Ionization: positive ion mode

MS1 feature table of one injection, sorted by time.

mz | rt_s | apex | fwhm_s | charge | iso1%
69.994 | 470 | 4.2e3 | 96 | - | -
194.153 | 471 | 1.9e4 | 144 | - | -
501.376 | 471 | 1.3e4 | 3 | - | -
199.188 | 471 | 9.9e3 | 166 | - | -
494.317 | 471 | 8.7e3 | 27 | 1 | 19
197.173 | 471 | 2.6e4 | 90 | - | -
578.418 | 471 | 1.9e4 | 4 | 1 | 24
496.421 | 471 | 1.3e4 | 3 | 1 | 28
768.563 | 471 | 1.1e4 | 3 | - | -
600.399 | 471 | 9.1e3 | 3 | 1 | 33
351.225 | 471 | 1.7e4 | 3 | 1 | 19
289.254 | 471 | 1.1e4 | 2 | - | -
345.211 | 471 | 7.3e3 | 3 | - | -
457.349 | 472 | 1.8e4 | 3 | - | -
289.250 | 472 | 1.1e4 | 3 | 1 | 22
452.397 | 472 | 6.8e3 | 3 | - | -
794.593 | 472 | 5.3e3 | 3 | - | -
768.571 | 472 | 1.1e4 | 7 | - | -
733.555 | 472 | 7.6e3 | 35 | - | -
165.989 | 472 | 1.2e4 | 93 | - | -
371.099 | 472 | 1.2e4 | 2 | 1 | 36
355.069 | 472 | 1.0e4 | 3 | 1 | 34
435.368 | 472 | 5.0e3 | 3 | - | -
539.348 | 473 | 2.8e4 | 3 | 1 | 28
559.130 | 473 | 2.5e4 | 3 | 1 | 44
391.341 | 473 | 5.6e3 | 3 | - | -
445.336 | 473 | 4.5e3 | 25 | - | -
913.524 | 473 | 4.0e3 | 26 | 1 | 49
719.577 | 473 | 3.9e3 | 32 | - | -
369.296 | 473 | 6.1e3 | 3 | - | -
794.577 | 473 | 4.4e3 | 2 | - | -
145.954 | 473 | 4.3e3 | 26 | - | -
98.961 | 473 | 1.8e4 | 25 | - | -
99.513 | 473 | 1.4e4 | 24 | - | -
359.241 | 473 | 6.6e3 | 27 | - | -
100.510 | 473 | 6.0e3 | 24 | - | -
91.505 | 474 | 1.6e4 | 31 | - | -
236.070 | 474 | 6.3e3 | 3 | 1 | 19
865.528 | 474 | 3.9e3 | 13 | - | -
141.984 | 474 | 3.8e4 | 26 | 1 | 17
167.987 | 474 | 5.1e3 | 64 | - | -
770.499 | 474 | 9.1e3 | 17 | - | -
428.335 | 474 | 8.7e3 | 13 | - | -
143.959 | 475 | 1.0e4 | 26 | - | -
166.105 | 475 | 6.0e3 | 17 | - | -
516.386 | 475 | 5.1e3 | 10 | - | -
247.167 | 475 | 4.0e3 | 6 | - | -
184.986 | 475 | 1.6e4 | 33 | - | -
140.997 | 475 | 1.6e4 | 68 | - | -
472.362 | 475 | 7.8e3 | 13 | 1 | 32
406.264 | 475 | 6.4e3 | 41 | - | -
280.096 | 475 | 5.5e3 | 37 | - | -
794.584 | 475 | 4.1e3 | 4 | - | -
284.910 | 475 | 4.0e3 | 43 | - | -
261.130 | 476 | 7.7e3 | 5 | - | -
186.981 | 476 | 6.5e3 | 32 | - | -
565.365 | 476 | 2.3e4 | 3 | 1 | 27
279.092 | 476 | 2.6e4 | 91 | - | -
217.104 | 476 | 9.1e3 | 43 | - | -
766.557 | 476 | 7.7e3 | 3 | - | -
478.333 | 477 | 3.9e3 | 6 | - | -
163.098 | 477 | 3.9e3 | 94 | - | -
867.540 | 478 | 6.8e3 | 24 | - | -
727.562 | 478 | 5.6e3 | 7 | - | -
915.541 | 478 | 4.6e3 | 29 | - | -
577.519 | 478 | 3.9e3 | 15 | 1 | 42
798.540 | 478 | 5.9e3 | 28 | - | -
473.301 | 479 | 8.5e3 | 4 | - | -
667.560 | 479 | 6.7e3 | 3 | 1 | 43
623.310 | 479 | 4.9e3 | 6 | - | -
538.329 | 479 | 3.4e4 | 4 | 1 | 23
494.590 | 479 | 2.4e4 | 3 | - | -
322.347 | 479 | 7.2e3 | 4 | 1 | 23
536.405 | 479 | 5.2e3 | 3 | - | -
604.436 | 479 | 4.0e3 | 21 | - | -
261.130 | 479 | 7.2e3 | 9 | - | -
363.179 | 479 | 4.6e3 | 3 | - | -
236.070 | 480 | 7.0e3 | 5 | - | -
307.263 | 480 | 6.5e3 | 3 | - | -
111.020 | 480 | 5.0e3 | 29 | - | -
125.986 | 480 | 2.8e4 | 1 | - | -
284.298 | 480 | 2.0e4 | 3 | - | -
332.333 | 480 | 1.3e4 | 2 | - | -
393.213 | 480 | 8.1e3 | 1 | - | -
241.883 | 480 | 7.6e3 | 2 | - | -
310.310 | 480 | 7.5e3 | 1 | - | -
333.279 | 481 | 3.4e4 | 2 | 1 | 19
377.244 | 481 | 1.3e4 | 3 | 1 | 20
389.199 | 481 | 1.2e4 | 3 | 1 | 25
794.583 | 481 | 5.1e3 | 3 | - | -
496.374 | 481 | 3.5e4 | 5 | 1 | 22
730.538 | 481 | 3.5e4 | 45 | - | -
732.553 | 481 | 3.0e4 | 46 | - | -
788.617 | 481 | 1.8e4 | 50 | 1 | 42
564.340 | 481 | 1.0e4 | 4 | 1 | 44
489.361 | 481 | 8.4e3 | 71 | - | -
718.572 | 481 | 7.3e3 | 30 | - | -
562.417 | 481 | 4.8e3 | 4 | 1 | 39
518.358 | 481 | 1.9e4 | 4 | 1 | 24
749.528 | 481 | 7.4e3 | 40 | - | -
734.566 | 481 | 7.2e3 | 25 | - | -
774.542 | 481 | 6.1e3 | 40 | 1 | 32
791.561 | 481 | 5.9e3 | 42 | - | -
724.518 | 481 | 5.9e3 | 23 | - | -
836.616 | 481 | 4.7e3 | 6 | - | -
772.610 | 481 | 4.4e3 | 53 | 1 | 47
744.588 | 482 | 9.7e3 | 4 | 1 | 45
422.301 | 482 | 6.2e3 | 6 | 1 | 22
466.533 | 482 | 3.9e3 | 3 | 1 | 34
522.388 | 482 | 7.0e3 | 5 | - | -
540.534 | 483 | 2.3e4 | 4 | 1 | 32
538.424 | 483 | 2.7e4 | 3 | 1 | 25
560.407 | 483 | 1.5e4 | 5 | 1 | 36
762.602 | 483 | 8.2e3 | 53 | 1 | 17
166.106 | 483 | 6.0e3 | 8 | - | -
488.358 | 484 | 3.2e4 | 74 | - | -
184.073 | 484 | 1.3e4 | 47 | - | -
677.548 | 484 | 4.1e3 | 13 | - | -
471.332 | 484 | 4.0e3 | 24 | - | -
787.601 | 484 | 1.5e4 | 50 | - | -
247.167 | 484 | 3.8e3 | 6 | - | -
564.438 | 485 | 1.2e4 | 4 | 1 | 30
450.287 | 485 | 7.3e3 | 3 | - | -
718.557 | 485 | 6.9e3 | 14 | - | -
770.509 | 485 | 1.2e4 | 4 | - | -
586.419 | 485 | 7.0e3 | 4 | 1 | 56
395.220 | 486 | 2.0e4 | 3 | 1 | 21
748.526 | 486 | 1.7e4 | 42 | - | -
727.561 | 486 | 4.5e3 | 3 | - | -
850.558 | 486 | 5.2e3 | 5 | - | -
727.579 | 486 | 4.7e3 | 3 | - | -
713.446 | 486 | 4.7e3 | 8 | - | -
744.568 | 487 | 1.0e4 | 14 | - | -
734.584 | 487 | 5.1e3 | 6 | - | -
794.593 | 487 | 5.1e3 | 6 | - | -
236.070 | 487 | 7.0e3 | 2 | - | -
546.391 | 488 | 2.2e4 | 4 | 1 | 28
568.371 | 488 | 9.8e3 | 4 | - | -
889.523 | 488 | 8.5e3 | 26 | 1 | 43
569.384 | 488 | 4.2e3 | 4 | - | -
812.553 | 489 | 2.6e4 | 3 | 1 | 40
701.558 | 489 | 2.1e4 | 15 | - | -
625.391 | 489 | 1.8e4 | 43 | 1 | 32
740.529 | 489 | 1.6e4 | 7 | 1 | 52
796.514 | 489 | 7.4e3 | 35 | 1 | 43
876.559 | 489 | 4.5e3 | 4 | - | -
305.157 | 489 | 4.1e3 | 67 | - | -
349.183 | 489 | 4.0e3 | 46 | - | -
445.331 | 489 | 3.9e3 | 2 | - | -
449.288 | 489 | 3.9e4 | 73 | 1 | 22
537.340 | 489 | 3.5e4 | 50 | 1 | 27
766.558 | 489 | 2.9e4 | 2 | - | -
768.566 | 489 | 2.4e4 | 3 | 1 | 29
265.253 | 489 | 2.3e4 | 3 | 1 | 21
856.576 | 489 | 1.7e4 | 6 | 1 | 36
782.848 | 489 | 1.7e4 | 3 | - | -
380.209 | 489 | 1.7e4 | 3 | 1 | 23
413.266 | 489 | 1.5e4 | 43 | 1 | 25
872.535 | 489 | 1.4e4 | 3 | 1 | 41
804.839 | 489 | 1.2e4 | 2 | - | -
820.519 | 489 | 1.2e4 | 18 | 1 | 43
681.576 | 489 | 1.1e4 | 3 | 1 | 44
339.182 | 489 | 1.1e4 | 3 | 1 | 22
792.565 | 489 | 9.8e3 | 10 | - | -
767.548 | 489 | 9.7e3 | 3 | - | -
802.533 | 489 | 9.6e3 | 3 | - | -
850.551 | 489 | 8.8e3 | 3 | 1 | 37
814.565 | 489 | 8.8e3 | 3 | 1 | 23
794.580 | 489 | 8.5e3 | 3 | - | -
728.517 | 489 | 7.9e3 | 3 | 1 | 27
727.514 | 489 | 7.7e3 | 2 | - | -
816.584 | 489 | 6.6e3 | 15 | - | -
745.480 | 489 | 5.8e3 | 7 | - | -
898.548 | 489 | 5.5e3 | 4 | 1 | 40
378.208 | 489 | 5.3e3 | 3 | 1 | 23
700.486 | 489 | 4.6e3 | 3 | - | -
247.241 | 489 | 4.5e3 | 1 | - | -
283.261 | 489 | 4.4e3 | 3 | - | -
818.595 | 489 | 4.1e3 | 8 | - | -
581.366 | 489 | 2.7e4 | 46 | 1 | 28
770.499 | 489 | 1.4e4 | 18 | 1 | 58
846.531 | 489 | 8.5e3 | 15 | 1 | 37
670.424 | 489 | 3.9e3 | 12 | - | -
876.570 | 489 | 3.9e3 | 8 | 1 | 37
702.561 | 490 | 9.7e3 | 15 | - | -
158.153 | 490 | 4.1e3 | 70 | - | -
667.478 | 490 | 4.1e3 | 4 | 2 | 58
651.565 | 490 | 6.9e3 | 3 | 1 | 49
400.304 | 490 | 4.5e3 | 89 | - | -
645.466 | 491 | 4.7e3 | 3 | 2 | 65
383.204 | 491 | 1.1e4 | 24 | - | -
731.540 | 491 | 6.2e3 | 12 | - | -
705.584 | 492 | 4.8e3 | 3 | - | -
719.626 | 492 | 4.6e3 | 4 | - | -
623.450 | 492 | 5.3e3 | 3 | 2 | 74
734.565 | 492 | 4.9e3 | 19 | - | -
590.452 | 492 | 5.5e3 | 4 | 1 | 39
166.103 | 493 | 6.1e3 | 5 | - | -
445.335 | 493 | 4.2e3 | 14 | - | -
603.918 | 493 | 4.0e3 | 3 | 2 | 100
310.310 | 493 | 3.4e4 | 3 | 1 | 19
354.285 | 493 | 8.2e3 | 79 | - | -
236.070 | 493 | 7.8e3 | 5 | - | -
601.441 | 493 | 5.8e3 | 3 | 2 | 74
284.295 | 494 | 3.6e4 | 3 | 1 | 18
473.300 | 494 | 2.5e4 | 3 | 1 | 21
285.297 | 494 | 6.3e3 | 4 | - | -
451.316 | 494 | 1.4e4 | 3 | 1 | 28
494.564 | 494 | 9.3e3 | 4 | 1 | 38
579.426 | 494 | 7.4e3 | 3 | 2 | 55
581.906 | 494 | 4.5e3 | 3 | - | -
753.525 | 495 | 5.2e3 | 7 | - | -
557.414 | 495 | 6.0e3 | 3 | 2 | 65
559.891 | 495 | 4.0e3 | 3 | - | -
535.405 | 497 | 6.3e3 | 3 | 2 | 55
537.878 | 497 | 4.2e3 | 3 | - | -
812.558 | 497 | 4.6e3 | 6 | - | -
280.095 | 497 | 4.3e3 | 8 | - | -
236.073 | 497 | 7.2e3 | 3 | - | -
744.571 | 497 | 6.8e3 | 15 | - | -
610.577 | 497 | 5.1e3 | 3 | 1 | 44
336.324 | 498 | 1.5e4 | 2 | 1 | 23
513.388 | 498 | 5.4e3 | 3 | 2 | 63
516.385 | 498 | 5.4e3 | 19 | - | -
515.865 | 498 | 4.4e3 | 3 | 1 | 21
568.427 | 498 | 7.9e3 | 3 | 1 | 45
357.137 | 498 | 7.8e3 | 76 | - | -
811.597 | 499 | 7.2e3 | 10 | - | -
491.374 | 499 | 4.3e3 | 3 | 2 | 56
493.853 | 499 | 3.9e3 | 3 | - | -
236.070 | 501 | 7.4e3 | 7 | - | -
792.582 | 501 | 6.0e3 | 21 | - | -
425.215 | 502 | 9.2e3 | 62 | 1 | 21
354.280 | 502 | 7.3e3 | 3 | - | -
312.091 | 502 | 5.8e3 | 4 | 1 | 19
766.568 | 503 | 1.3e4 | 23 | - | -
229.141 | 503 | 1.1e4 | 55 | - | -
371.100 | 503 | 4.5e3 | 2 | 1 | 37
633.151 | 503 | 5.7e3 | 3 | 1 | 62
665.460 | 503 | 5.1e3 | 13 | - | -
220.026 | 504 | 5.1e3 | 3 | - | -
247.167 | 504 | 4.9e3 | 18 | - | -
787.616 | 504 | 5.9e3 | 3 | - | -
767.568 | 505 | 5.1e3 | 11 | - | -
522.595 | 506 | 1.2e4 | 4 | 1 | 32
279.096 | 506 | 2.0e4 | 2 | - | -
685.433 | 507 | 8.4e3 | 14 | - | -
708.505 | 507 | 1.7e4 | 15 | - | -
776.585 | 507 | 5.6e3 | 3 | - | -
526.521 | 507 | 7.4e3 | 8 | 1 | 34
787.601 | 507 | 5.7e3 | 18 | - | -
663.452 | 508 | 1.9e4 | 13 | - | -
236.073 | 508 | 7.5e3 | 8 | - | -
220.026 | 508 | 5.1e3 | 3 | - | -
709.507 | 508 | 7.0e3 | 14 | - | -
737.514 | 508 | 4.9e3 | 4 | 1 | 44
567.379 | 509 | 5.2e3 | 3 | - | -
688.535 | 509 | 1.7e4 | 4 | 1 | 42
693.490 | 509 | 9.3e3 | 4 | 1 | 35
644.508 | 510 | 2.1e4 | 4 | 1 | 38
284.297 | 510 | 2.7e4 | 1 | - | -
332.335 | 510 | 1.8e4 | 1 | - | -
312.329 | 510 | 1.4e4 | 3 | - | -
167.994 | 510 | 8.4e3 | 2 | - | -
649.463 | 511 | 1.6e4 | 4 | 1 | 34
137.107 | 511 | 4.1e3 | 153 | - | -
605.437 | 511 | 3.0e4 | 3 | 1 | 34
600.483 | 511 | 2.3e4 | 3 | 1 | 33
556.457 | 511 | 2.0e4 | 3 | 1 | 29
261.130 | 511 | 9.2e3 | 26 | 1 | 19
217.107 | 511 | 8.5e3 | 2 | - | -
359.241 | 511 | 8.4e3 | 42 | 1 | 19
628.514 | 511 | 3.8e3 | 4 | 1 | 41
561.412 | 511 | 3.8e4 | 3 | 1 | 30
473.361 | 511 | 9.3e3 | 4 | 1 | 30
584.486 | 511 | 6.7e3 | 3 | 1 | 37
540.461 | 511 | 5.9e3 | 4 | 1 | 35
471.332 | 511 | 4.0e3 | 23 | - | -
517.386 | 512 | 2.6e4 | 4 | 1 | 27
512.430 | 512 | 6.7e3 | 4 | 1 | 35
833.581 | 512 | 4.2e3 | 2 | - | -
217.104 | 512 | 8.9e3 | 21 | - | -
767.572 | 512 | 4.3e3 | 10 | - | -
248.055 | 513 | 4.3e3 | 15 | - | -
136.021 | 514 | 6.1e3 | 149 | - | -
149.082 | 514 | 5.3e3 | 58 | - | -
165.113 | 515 | 4.0e3 | 94 | - | -
734.561 | 515 | 4.7e3 | 22 | - | -
413.474 | 515 | 1.9e4 | 2 | 1 | 5
149.023 | 515 | 1.3e4 | 3 | - | -
166.106 | 515 | 7.3e3 | 26 | - | -
429.240 | 515 | 6.9e3 | 3 | 1 | 27
248.059 | 515 | 4.2e3 | 2 | - | -
247.167 | 518 | 3.9e3 | 3 | - | -
785.585 | 519 | 1.1e4 | 24 | - | -
756.548 | 519 | 5.9e3 | 6 | 1 | 33
248.055 | 519 | 4.7e3 | 15 | - | -
754.534 | 519 | 2.1e4 | 14 | - | -
401.342 | 519 | 9.5e3 | 3 | 1 | 26
788.556 | 519 | 5.1e3 | 3 | - | -
732.554 | 520 | 3.3e4 | 27 | - | -
234.040 | 520 | 2.2e4 | 150 | - | -
550.628 | 520 | 8.0e3 | 4 | 1 | 41
459.302 | 520 | 7.6e3 | 2 | 1 | 28
755.537 | 520 | 7.5e3 | 15 | - | -
220.026 | 520 | 5.8e3 | 19 | - | -
733.556 | 521 | 1.2e4 | 30 | - | -
166.105 | 522 | 6.3e3 | 16 | - | -
354.286 | 522 | 4.5e3 | 19 | 1 | 24
125.084 | 523 | 2.1e4 | 167 | - | -
217.107 | 523 | 7.5e3 | 3 | - | -
217.104 | 524 | 7.5e3 | 10 | - | -
279.096 | 525 | 1.3e4 | 3 | - | -
321.315 | 525 | 1.1e4 | 3 | 1 | 27
236.073 | 526 | 5.2e3 | 13 | - | -
220.023 | 526 | 5.6e3 | 4 | - | -
248.059 | 527 | 4.3e3 | 3 | - | -
312.324 | 530 | 1.1e4 | 5 | - | -
312.327 | 530 | 9.9e3 | 3 | 1 | 25
441.298 | 531 | 5.0e3 | 7 | - | -
220.023 | 532 | 5.2e3 | 3 | - | -
217.107 | 533 | 6.6e3 | 3 | - | -
560.500 | 533 | 5.8e3 | 5 | - | -
166.101 | 534 | 5.0e3 | 3 | - | -
118.123 | 534 | 4.5e3 | 2 | - | -
520.509 | 534 | 1.3e4 | 7 | 1 | 33
248.055 | 534 | 4.0e3 | 3 | - | -
761.592 | 534 | 4.7e3 | 3 | - | -
217.104 | 537 | 5.8e3 | 1 | - | -
220.026 | 537 | 5.1e3 | 7 | - | -
167.995 | 540 | 7.8e3 | 2 | - | -
212.071 | 540 | 5.2e3 | 1 | - | -
220.023 | 541 | 5.3e3 | 27 | - | -
118.065 | 541 | 4.6e3 | 8 | - | -
217.104 | 542 | 5.9e3 | 10 | - | -
166.102 | 542 | 5.0e3 | 6 | - | -
425.215 | 542 | 4.8e3 | 18 | - | -
220.026 | 542 | 5.6e3 | 6 | 1 | 15
236.073 | 543 | 4.0e3 | 3 | 1 | 17
488.358 | 544 | 4.8e3 | 19 | - | -
229.142 | 544 | 5.5e3 | 5 | - | -
166.101 | 545 | 5.0e3 | 3 | - | -
236.070 | 546 | 4.1e3 | 5 | - | -
166.104 | 549 | 5.3e3 | 2 | - | -
236.073 | 549 | 4.2e3 | 4 | - | -
229.142 | 551 | 5.4e3 | 2 | - | -
229.139 | 554 | 5.8e3 | 12 | - | -
236.073 | 555 | 4.0e3 | 3 | - | -
229.142 | 557 | 5.6e3 | 3 | - | -
149.931 | 557 | 1.7e4 | 72 | - | -
147.931 | 557 | 1.7e4 | 78 | - | -
229.139 | 558 | 5.8e3 | 1 | - | -
109.075 | 562 | 5.9e3 | 173 | - | -
488.362 | 562 | 4.4e3 | 4 | - | -
220.026 | 563 | 5.1e3 | 6 | 1 | 15
217.104 | 563 | 7.1e3 | 4 | - | -
532.387 | 563 | 5.3e3 | 10 | - | -
123.091 | 564 | 1.3e4 | 171 | - | -
102.091 | 564 | 4.5e3 | 46 | - | -
166.104 | 565 | 6.0e3 | 19 | - | -
236.070 | 565 | 4.8e3 | 4 | - | -
220.023 | 570 | 4.7e3 | 3 | - | -
185.114 | 570 | 5.5e3 | 53 | - | -
284.298 | 570 | 2.7e4 | 2 | - | -
209.203 | 570 | 2.3e4 | 2 | - | -
141.001 | 570 | 1.1e4 | 2 | - | -
167.994 | 570 | 8.7e3 | 2 | - | -
280.098 | 570 | 8.6e3 | 3 | - | -
229.139 | 571 | 8.2e3 | 21 | - | -
488.357 | 571 | 4.7e3 | 55 | - | -
236.073 | 571 | 4.7e3 | 4 | 1 | 16
279.092 | 572 | 9.2e3 | 48 | 1 | 19
569.364 | 573 | 4.6e3 | 4 | 1 | 38
553.630 | 573 | 8.9e3 | 3 | 1 | 5
220.023 | 574 | 5.4e3 | 7 | - | -
248.055 | 576 | 3.8e3 | 38 | - | -
166.105 | 578 | 6.2e3 | 30 | - | -
236.073 | 578 | 4.9e3 | 5 | - | -
810.596 | 579 | 4.5e3 | 63 | - | -
220.026 | 579 | 4.7e3 | 2 | - | -
220.023 | 581 | 4.8e3 | 5 | 1 | 15
229.142 | 581 | 7.1e3 | 2 | - | -
236.070 | 582 | 4.8e3 | 4 | - | -
236.073 | 584 | 4.5e3 | 1 | - | -
236.070 | 585 | 5.3e3 | 10 | - | -
359.238 | 585 | 4.1e3 | 5 | - | -
532.389 | 587 | 5.3e3 | 3 | - | -
220.023 | 589 | 5.0e3 | 3 | - | -
236.073 | 595 | 5.2e3 | 3 | - | -
220.023 | 596 | 4.6e3 | 8 | 1 | 17
229.142 | 596 | 7.6e3 | 6 | - | -
236.070 | 597 | 5.1e3 | 4 | - | -
808.575 | 598 | 8.3e3 | 5 | - | -
209.202 | 600 | 2.4e4 | 1 | - | -
338.346 | 600 | 1.2e4 | 1 | - | -
141.000 | 600 | 1.1e4 | 1 | - | -
167.994 | 600 | 7.5e3 | 1 | - | -
100.112 | 600 | 7.0e3 | 2 | - | -
310.310 | 600 | 6.3e3 | 1 | - | -
359.241 | 601 | 5.7e3 | 19 | 1 | 18
